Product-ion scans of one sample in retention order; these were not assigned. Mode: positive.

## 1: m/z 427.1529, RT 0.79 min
"96.9217","188" / "191.0767","803" / "341.1554","56" / "359.1661","1000"

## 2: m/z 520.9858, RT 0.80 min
"96.9218","37" / "112.8957","179" / "122.9246","27" / "142.9690","23" / "162.9979","81"
"181.0085","304" / "191.0768","1000" / "202.9908","43" / "219.0830","23" / "248.8710","25"
"259.0647","28" / "270.9779","42" / "316.9833","51" / "317.0231","84" / "327.0517","74"

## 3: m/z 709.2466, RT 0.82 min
"84.0820","198" / "86.0977","273" / "103.1244","71" / "110.0730","1000" / "118.0874","72"
"129.1042","405" / "147.1145","63" / "156.0791","150" / "178.1371","216" / "207.0907","67"
"224.1182","149" / "225.1024","110" / "226.1595","350" / "231.1287","179" / "235.1235","165"
"243.1132","166" / "244.1703","315" / "252.1145","98" / "253.1325","70" / "297.0974","71"
"345.2083","82" / "351.1049","57" / "363.2195","74" / "381.2319","75" / "438.2549","469"
"466.2507","223" / "468.2659","185" / "645.2606","171"

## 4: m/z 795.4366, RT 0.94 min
"86.0963","22" / "110.0712","147" / "136.0616","26" / "166.0611","241" / "203.1024","39"
"207.1602","33" / "223.1555","112" / "234.1240","274" / "235.1190","60" / "251.1506","1000"
"253.1308","58" / "269.1626","30" / "281.8495","21" / "365.1795","29" / "366.2142","717"
"452.2119","119" / "453.2129","108"

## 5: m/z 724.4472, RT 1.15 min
"129.1044","21" / "194.1324","73" / "195.1165","53" / "244.1340","201" / "254.1196","32"
"254.1335","56" / "254.1660","1000" / "471.3022","197"

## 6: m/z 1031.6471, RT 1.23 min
"195.1130","106" / "254.1615","1000" / "341.2188","113" / "525.3392","173"

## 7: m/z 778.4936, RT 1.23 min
"194.1287","22" / "195.1128","136" / "244.1657","26" / "254.1611","1000" / "341.2183","126"
"525.3382","100"

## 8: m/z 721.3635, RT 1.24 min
"84.0820","27" / "110.0729","1000" / "129.1042","86" / "147.1151","38" / "156.0793","153"
"157.0997","140" / "167.0844","34" / "197.0956","57" / "225.1024","46" / "248.1547","27"
"254.1178","48" / "254.1657","157" / "255.1689","38" / "266.1663","167" / "284.1773","220"
"294.1619","38" / "340.1683","29" / "351.1770","38" / "371.2106","29" / "420.1965","59"
"438.2070","30" / "468.2662","75" / "529.2621","69" / "547.2731","163" / "557.2582","71"
"575.2689","102" / "593.2802","121" / "703.3644","45"

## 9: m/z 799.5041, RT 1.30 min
"110.0709","28" / "115.0860","77" / "120.0651","33" / "129.1018","617" / "198.1235","134"
"222.1596","28" / "226.1187","1000" / "226.1558","32" / "228.1708","114" / "251.1507","34"
"257.1968","50" / "325.1877","473" / "329.1815","45" / "336.2038","40" / "341.2221","26"
"347.1942","43" / "354.2135","28" / "356.2664","75" / "426.2327","34" / "427.2211","70"
"444.2469","852" / "453.2853","55" / "481.2776","26" / "554.3279","28" / "572.3434","213"
"581.3798","39" / "680.4478","158" / "799.5062","938"

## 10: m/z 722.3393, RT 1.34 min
"84.0819","244" / "86.0976","178" / "110.0729","368" / "127.0885","103" / "129.1041","298"
"130.0883","169" / "138.0571","551" / "147.1151","298" / "155.0837","158" / "202.0567","100"
"203.1067","106" / "219.0836","200" / "226.1591","145" / "229.1591","158" / "245.0816","84"
"251.1548","1000" / "260.2016","433" / "284.1304","91" / "323.2149","91" / "328.1199","90"
"348.1293","86" / "357.2562","425" / "366.2210","222" / "375.2319","142" / "399.1593","350"
"463.1587","244" / "484.2499","89" / "658.3542","430"

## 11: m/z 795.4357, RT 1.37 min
"110.0713","158" / "166.0613","264" / "178.1342","25" / "203.1030","52" / "207.1608","33"
"223.1559","115" / "234.1242","293" / "235.1195","64" / "249.0986","22" / "251.1507","1000"
"253.1301","75" / "269.1616","30" / "366.2139","767"

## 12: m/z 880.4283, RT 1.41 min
"110.0704","162" / "136.0610","56" / "178.1334","24" / "195.0871","37" / "229.1179","37"
"252.1454","30" / "273.1192","38" / "277.1408","56" / "290.1460","31" / "292.1399","50"
"393.1528","27" / "406.2199","25" / "410.1793","72" / "431.2148","46" / "467.1993","30"
"484.2284","28" / "502.2496","26" / "519.2778","56" / "537.2889","113" / "564.2531","124"
"581.2792","66" / "634.3061","39" / "635.2899","71" / "652.3165","768" / "747.3889","30"
"765.3993","60" / "863.3985","29" / "880.4278","1000"

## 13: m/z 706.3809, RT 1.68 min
"84.0820","77" / "86.0976","66" / "129.1042","231" / "130.0884","140" / "147.1152","303"
"153.1048","59" / "181.1003","85" / "183.1525","366" / "185.0953","117" / "203.1064","72"
"211.1479","156" / "245.1001","56" / "260.2015","164" / "262.1062","61" / "268.1345","102"
"294.1875","72" / "316.1923","51" / "332.1345","51" / "339.2449","77" / "350.1441","59"
"355.2419","49" / "357.2566","1000" / "358.1855","52" / "418.1622","74" / "440.2957","224"
"504.2958","70" / "518.2551","81" / "642.3946","596"

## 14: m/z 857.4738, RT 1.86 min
"130.0499","43" / "147.0764","125" / "157.1336","47" / "183.1494","96" / "203.1029","127"
"211.1443","86" / "227.1026","27" / "244.1295","758" / "299.1721","63" / "317.1459","57"
"357.2132","1000" / "501.2661","95"

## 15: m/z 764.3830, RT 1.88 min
"130.0501","42" / "136.0759","27" / "147.0766","122" / "183.1496","99" / "211.1445","88"
"227.1031","30" / "233.1292","37" / "244.1297","745" / "245.1138","281" / "261.1237","31"
"357.2134","1000" / "408.1773","240"

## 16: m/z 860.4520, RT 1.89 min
"130.0499","29" / "147.0764","107" / "227.1028","37" / "233.1287","60" / "244.1292","1000"
"261.1234","30" / "357.2130","169" / "407.1928","32" / "504.2442","382"

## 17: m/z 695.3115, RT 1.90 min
"84.0812","22" / "86.0970","33" / "110.0721","1000" / "129.1034","31" / "147.0778","23"
"195.0896","65" / "202.0840","23" / "207.0898","55" / "209.1050","28" / "235.0853","47"
"244.1320","161" / "252.1117","283" / "256.0952","58" / "291.1237","87" / "303.1236","52"
"312.1704","195" / "313.1181","103" / "321.1344","91" / "339.1449","149" / "348.1702","32"
"406.2253","29" / "407.2102","27" / "424.2356","59" / "434.2201","102" / "452.2308","218"
"493.2208","73" / "521.2159","109" / "578.2393","28"

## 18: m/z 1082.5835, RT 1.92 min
"129.1020","438" / "215.1390","134" / "240.1344","43" / "343.2340","29" / "351.1662","28"
"368.1930","37" / "465.2451","31" / "582.3235","1000"

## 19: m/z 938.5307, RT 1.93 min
"129.1022","463" / "215.1392","138" / "240.1346","43" / "343.2344","30" / "351.1664","30"
"368.1933","38" / "465.2458","31" / "582.3242","1000"

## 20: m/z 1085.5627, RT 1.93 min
"129.1021","437" / "215.1390","137" / "240.1345","41" / "244.1293","35" / "343.2338","29"
"351.1661","29" / "368.1927","35" / "465.2447","31" / "564.3132","20" / "582.3234","1000"

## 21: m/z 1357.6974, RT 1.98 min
"155.0927","58" / "244.1294","146" / "248.1145","26" / "249.0985","68" / "266.1250","164"
"288.1096","30" / "299.1721","25" / "305.1363","51" / "323.1464","91" / "408.2363","110"
"436.2309","312" / "679.3511","1000"

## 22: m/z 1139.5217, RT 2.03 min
"136.0755","31" / "155.1178","23" / "173.1284","24" / "185.0555","42" / "187.1076","789"
"198.0870","29" / "202.0821","289" / "203.1026","138" / "257.1243","64" / "259.1037","76"
"267.1089","46" / "268.0929","125" / "275.1351","55" / "285.1196","1000" / "286.1026","22"
"286.1768","32" / "303.1301","488" / "312.1664","23" / "339.1654","31" / "356.1923","100"
"357.1767","29" / "358.1714","38" / "366.1763","100" / "374.2036","84" / "384.1881","891"
"402.1985","867" / "588.2964","303" / "1139.5256","25"

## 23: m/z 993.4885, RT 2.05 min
"133.0606","25" / "136.0755","55" / "185.1649","28" / "203.1028","230" / "213.0872","58"
"230.1139","1000" / "442.2674","110" / "552.2317","20"

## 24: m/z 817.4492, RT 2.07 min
"129.1023","32" / "166.0534","108" / "183.1495","71" / "199.1080","81" / "211.1444","63"
"230.1140","98" / "245.0962","20" / "263.1064","678" / "270.1928","27" / "312.1925","45"
"376.1908","1000"

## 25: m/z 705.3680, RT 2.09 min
"84.0457","78" / "84.0821","215" / "86.0978","218" / "109.0779","264" / "110.0731","120"
"129.1044","380" / "130.0520","63" / "136.0894","632" / "147.0580","66" / "147.0789","173"
"181.1118","186" / "203.1067","70" / "226.1219","66" / "226.1596","272" / "227.1622","157"
"244.1039","66" / "244.1341","1000" / "244.1689","80" / "245.1375","75" / "275.1202","197"
"292.1468","479" / "299.1782","74" / "331.1589","157" / "349.1692","341" / "434.2608","481"
"462.2560","941" / "486.3026","67" / "487.3057","102"

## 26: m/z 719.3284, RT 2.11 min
"84.0819","134" / "129.1042","190" / "130.0883","56" / "141.1044","32" / "147.1152","154"
"194.0846","85" / "212.0956","55" / "222.0802","199" / "226.1591","196" / "230.1066","277"
"244.1387","61" / "244.1699","1000" / "258.1019","263" / "305.1193","122" / "315.2086","204"
"323.1298","60" / "341.1410","81" / "369.1187","249" / "387.1300","63" / "405.1408","147"
"476.1777","34" / "597.3002","56" / "619.3199","49" / "637.3320","32" / "655.3427","286"
"661.2995","49" / "683.3218","29" / "701.3323","41"

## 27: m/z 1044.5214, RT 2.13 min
"129.1016","138" / "131.1172","46" / "225.1231","49" / "239.1494","53" / "240.1341","106"
"242.1496","115" / "244.1288","166" / "244.1648","33" / "258.1444","46" / "332.1447","83"
"344.1459","50" / "373.1723","94" / "444.2460","79" / "454.2282","33" / "472.2399","188"
"484.2040","47" / "499.2862","77" / "582.2897","41" / "600.3071","61" / "601.3199","156"
"614.3149","130" / "685.3877","77" / "695.3729","57" / "696.3545","32" / "713.3817","549"
"803.3774","49" / "822.9260","39" / "1044.5206","1000"

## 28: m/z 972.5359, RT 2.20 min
"119.0814","37" / "130.0497","20" / "147.0764","82" / "153.1022","22" / "171.1129","25"
"195.0765","39" / "199.1078","32" / "213.0872","36" / "215.1392","578" / "227.1029","33"
"230.1139","301" / "244.1294","1000" / "296.1248","25" / "298.1769","64" / "314.1353","24"
"316.1871","242" / "331.1615","259" / "428.2512","173" / "527.2820","208" / "545.2927","241"

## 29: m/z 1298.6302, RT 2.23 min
"207.1239","25" / "217.1178","31" / "221.1035","71" / "235.1191","200" / "252.1459","25"
"266.1250","68" / "276.1101","24" / "285.1023","81" / "294.1208","26" / "314.1715","124"
"345.1675","25" / "349.1621","95" / "363.1779","175" / "391.1742","43" / "413.1616","100"
"474.2096","30" / "573.3150","87" / "583.2751","32" / "600.3011","43" / "647.2719","48"
"664.2996","59" / "711.3329","87" / "775.3304","111" / "886.4776","93" / "921.4691","70"
"985.4677","115" / "1234.6320","177" / "1298.6301","1000"

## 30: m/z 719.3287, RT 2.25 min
"84.0819","187" / "86.0977","80" / "110.0729","84" / "129.1042","286" / "130.0883","62"
"141.1046","33" / "147.1152","158" / "176.0738","71" / "194.0846","207" / "222.0803","493"
"226.1225","51" / "226.1593","190" / "244.1377","92" / "244.1701","1000" / "266.1299","47"
"277.1245","53" / "305.1196","181" / "315.2088","164" / "343.1944","201" / "344.1973","195"
"348.1629","35" / "369.1189","355" / "592.2991","33" / "619.3213","291" / "637.3326","124"
"655.3450","64" / "683.3203","218" / "701.3318","490"

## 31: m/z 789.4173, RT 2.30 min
"116.0706","33" / "147.0764","51" / "153.1023","25" / "181.0973","76" / "200.0744","21"
"217.1008","37" / "227.1033","20" / "229.1550","147" / "233.1288","201" / "239.1394","151"
"241.1551","20" / "244.1294","582" / "245.0958","88" / "261.1235","138" / "267.1342","87"
"279.1342","28" / "294.1818","45" / "312.1923","240" / "341.1528","20" / "358.1794","197"
"376.1902","1000" / "414.2352","75"

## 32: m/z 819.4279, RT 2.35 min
"147.0764","28" / "153.1022","29" / "181.0973","73" / "217.1007","56" / "229.1550","164"
"233.1287","47" / "239.1393","150" / "244.1293","279" / "245.0956","100" / "261.1235","38"
"266.1502","22" / "267.1342","81" / "294.1816","63" / "312.1921","260" / "341.1531","25"
"358.1792","274" / "359.1633","22" / "376.1902","1000" / "444.2450","33"

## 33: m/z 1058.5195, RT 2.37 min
"129.1020","49" / "150.0581","70" / "181.0970","24" / "209.0920","28" / "222.1237","37"
"240.1342","59" / "244.1291","60" / "247.1110","665" / "341.1815","24" / "351.1659","74"
"358.1427","21" / "369.1771","105" / "376.1544","35" / "466.2288","26" / "488.2493","48"
"615.2794","1000" / "1058.5315","47"

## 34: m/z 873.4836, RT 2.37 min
"129.1020","80" / "188.0706","21" / "205.0971","24" / "209.1284","33" / "226.1551","196"
"244.1293","38" / "263.1065","26" / "302.1504","375" / "394.2242","21" / "412.2349","96"
"413.2197","23" / "430.2451","1000"

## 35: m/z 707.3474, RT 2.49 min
"86.0975","45" / "101.0723","45" / "110.0729","216" / "129.1042","58" / "147.0789","75"
"166.0638","157" / "183.0908","76" / "183.1524","83" / "211.1478","45" / "244.1337","366"
"248.1191","38" / "266.1296","120" / "276.1143","94" / "281.1667","45" / "294.1257","343"
"299.1778","41" / "305.1422","53" / "306.1254","40" / "323.1522","55" / "333.1370","240"
"334.1213","67" / "351.0968","50" / "351.1478","1000" / "358.2041","145" / "418.2288","132"
"436.2394","388" / "446.2236","102" / "464.2345","694"

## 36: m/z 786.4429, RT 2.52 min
"153.1022","28" / "155.0815","73" / "181.0973","81" / "200.0741","23" / "213.1235","152"
"217.1007","50" / "229.1549","161" / "241.1549","23" / "245.0957","109" / "267.1341","163"
"294.1815","51" / "312.1920","270" / "341.1528","20" / "358.1790","208" / "376.1900","1000"
"786.4361","25"

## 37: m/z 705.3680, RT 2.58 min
"84.0461","86" / "86.0982","101" / "95.0623","56" / "101.0731","70" / "110.0736","156"
"129.1051","75" / "136.0769","58" / "136.0899","456" / "147.0797","76" / "164.0857","216"
"181.1127","94" / "186.0919","61" / "244.1353","496" / "244.1708","141" / "245.1748","69"
"249.1043","88" / "264.1523","91" / "274.1373","79" / "275.1212","117" / "292.1082","69"
"292.1480","616" / "299.1794","72" / "306.1277","61" / "314.1797","62" / "349.1707","650"
"434.2629","492" / "455.3167","66" / "462.2576","1000"

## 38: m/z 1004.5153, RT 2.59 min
"110.0712","188" / "209.1035","29" / "227.1142","143" / "230.1140","135" / "391.2101","128"
"419.2048","123" / "437.2152","25" / "490.2411","25" / "497.2719","57" / "508.2513","1000"

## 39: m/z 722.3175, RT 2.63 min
"84.0458","34" / "98.0616","42" / "126.0569","48" / "195.1165","45" / "203.1216","44"
"216.1021","67" / "217.0858","52" / "226.1231","151" / "227.1260","65" / "234.1130","44"
"267.1217","82" / "268.1249","47" / "295.1175","51" / "323.1779","88" / "324.1810","64"
"328.1727","60" / "329.1755","74" / "331.1681","217" / "332.1710","152" / "341.1881","38"
"342.1923","40" / "392.1728","53" / "393.1766","58" / "411.2138","36" / "428.1533","36"
"428.2234","788" / "429.1543","37" / "429.2263","1000"

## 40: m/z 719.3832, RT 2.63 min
"84.0456","43" / "86.0976","62" / "101.0722","33" / "110.0729","69" / "129.1042","41"
"147.0787","65" / "150.1049","532" / "160.0897","40" / "176.1085","40" / "178.1005","580"
"183.1528","37" / "186.0904","34" / "195.1274","170" / "226.1228","46" / "244.1336","447"
"249.1024","61" / "278.1663","117" / "288.1514","131" / "289.1354","153" / "299.1774","59"
"306.1212","34" / "306.1620","419" / "363.1844","520" / "431.2497","49" / "448.2754","556"
"476.2708","1000" / "542.3041","34" / "702.3699","37"

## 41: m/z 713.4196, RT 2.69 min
"84.0462","27" / "84.0825","68" / "115.0891","139" / "129.1051","101" / "148.0638","78"
"197.1333","34" / "198.1285","151" / "214.1603","27" / "226.0840","30" / "226.0963","93"
"226.1243","1000" / "226.1520","24" / "242.1562","26" / "261.1513","40" / "339.1605","22"
"339.2114","303" / "371.2024","79" / "389.2138","45" / "469.2420","92" / "486.1457","25"
"486.1821","48" / "486.2686","811" / "566.3820","27" / "585.3403","35"

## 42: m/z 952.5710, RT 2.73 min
"169.1335","30" / "183.1493","78" / "195.1128","20" / "197.1286","29" / "211.1442","76"
"217.1185","216" / "314.1711","1000" / "330.2025","49" / "429.2712","149" / "524.3068","418"

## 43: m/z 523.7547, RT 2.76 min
"70.0651","237" / "98.0600","30" / "126.0548","29" / "183.1491","102" / "195.1126","27"
"211.1440","68" / "217.1183","383" / "314.1707","1000"

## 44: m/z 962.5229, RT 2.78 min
"148.0425","22" / "169.1335","145" / "183.1492","133" / "189.1233","66" / "197.1285","152"
"211.1441","119" / "217.1187","50" / "229.1548","312" / "245.0956","27" / "267.1340","23"
"268.1298","28" / "286.1765","508" / "310.2129","60" / "312.1923","53" / "332.1273","67"
"350.1377","276" / "358.1791","52" / "376.1904","220" / "385.2448","1000" / "514.2855","62"
"560.2748","41" / "578.2844","527"

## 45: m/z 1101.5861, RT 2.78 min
"183.1493","50" / "211.1442","44" / "217.1185","227" / "229.1549","27" / "308.1972","22"
"314.1711","1000" / "350.1379","22" / "524.3065","428" / "578.2847","43"

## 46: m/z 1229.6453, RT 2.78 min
"180.1133","23" / "183.1493","30" / "195.1127","22" / "208.1081","122" / "209.0921","27"
"211.1442","33" / "217.1184","247" / "226.1187","38" / "276.1710","48" / "296.1610","39"
"314.1711","899" / "321.1924","65" / "322.1762","95" / "339.2028","130" / "391.2356","25"
"419.2293","35" / "427.2558","76" / "436.2563","21" / "617.3286","47" / "634.3547","340"
"635.3396","55" / "652.3651","1000"

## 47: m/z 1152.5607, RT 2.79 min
"120.0806","99" / "216.0981","28" / "217.0822","25" / "217.1338","268" / "226.1189","114"
"230.1138","26" / "234.1086","22" / "235.1190","28" / "244.1294","27" / "245.1288","164"
"314.1346","27" / "314.1724","25" / "323.1720","27" / "331.1617","276" / "342.1825","22"
"428.2155","368" / "470.2411","50" / "575.2838","1000" / "578.2877","25"

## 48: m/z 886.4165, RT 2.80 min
"98.0600","37" / "126.0551","40" / "156.0770","35" / "195.1130","104" / "199.1081","79"
"217.1188","51" / "226.1556","49" / "227.1031","238" / "235.1196","200" / "296.1245","59"
"296.1616","102" / "314.1721","130" / "324.1560","463" / "340.1877","85" / "341.1828","35"
"363.1775","93" / "409.2455","146" / "437.2404","184" / "454.2319","38" / "522.2192","100"
"551.2833","87" / "552.2676","39" / "569.2927","48" / "573.3024","138" / "635.3040","92"
"652.3408","39" / "653.3141","183" / "670.3402","1000"

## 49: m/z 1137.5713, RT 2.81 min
"120.0477","38" / "148.0427","40" / "181.0971","28" / "185.0924","51" / "203.1030","72"
"217.1188","354" / "229.1551","423" / "231.0981","61" / "245.0961","37" / "259.0753","38"
"267.1345","46" / "268.1300","50" / "288.1018","38" / "294.1821","26" / "306.1130","20"
"312.1930","100" / "314.1711","50" / "332.1276","134" / "350.1383","524" / "358.1799","80"
"376.1910","361" / "447.1915","28" / "514.2872","108" / "560.2823","88" / "578.2855","1000"
"652.3652","53"

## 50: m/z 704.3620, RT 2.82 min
"84.0456","33" / "101.0725","33" / "115.0884","98" / "136.0779","170" / "169.1365","215"
"197.1319","175" / "198.1271","118" / "213.0907","35" / "226.0957","29" / "226.1229","540"
"230.1179","120" / "231.1021","81" / "233.1330","113" / "244.1340","34" / "248.1288","79"
"261.1284","80" / "310.1454","30" / "327.1728","138" / "328.1568","112" / "342.1877","45"
"345.1106","28" / "345.1317","43" / "345.1835","1000" / "360.1989","66" / "457.2535","30"
"508.2502","130" / "585.3147","27" / "605.3054","49"

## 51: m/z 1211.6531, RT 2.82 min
"180.1130","26" / "183.1489","32" / "203.1027","23" / "208.1080","116" / "209.0922","24"
"211.1441","34" / "217.1183","240" / "226.1186","46" / "276.1708","47" / "296.1606","31"
"314.1709","860" / "321.1917","59" / "322.1762","100" / "339.2024","134" / "391.2337","26"
"419.2290","38" / "427.2556","73" / "617.3290","42" / "634.3536","338" / "635.3387","62"
"652.3641","1000" / "757.3691","45"

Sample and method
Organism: Escherichia coli
Instrument: Orbitrap ID-X
Study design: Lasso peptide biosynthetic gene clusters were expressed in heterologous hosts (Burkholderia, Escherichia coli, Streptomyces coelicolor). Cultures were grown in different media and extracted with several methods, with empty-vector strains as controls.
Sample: method: Orbitrap ID-X LC-MS/MS; extract: XAD resin; medium: LB
Title: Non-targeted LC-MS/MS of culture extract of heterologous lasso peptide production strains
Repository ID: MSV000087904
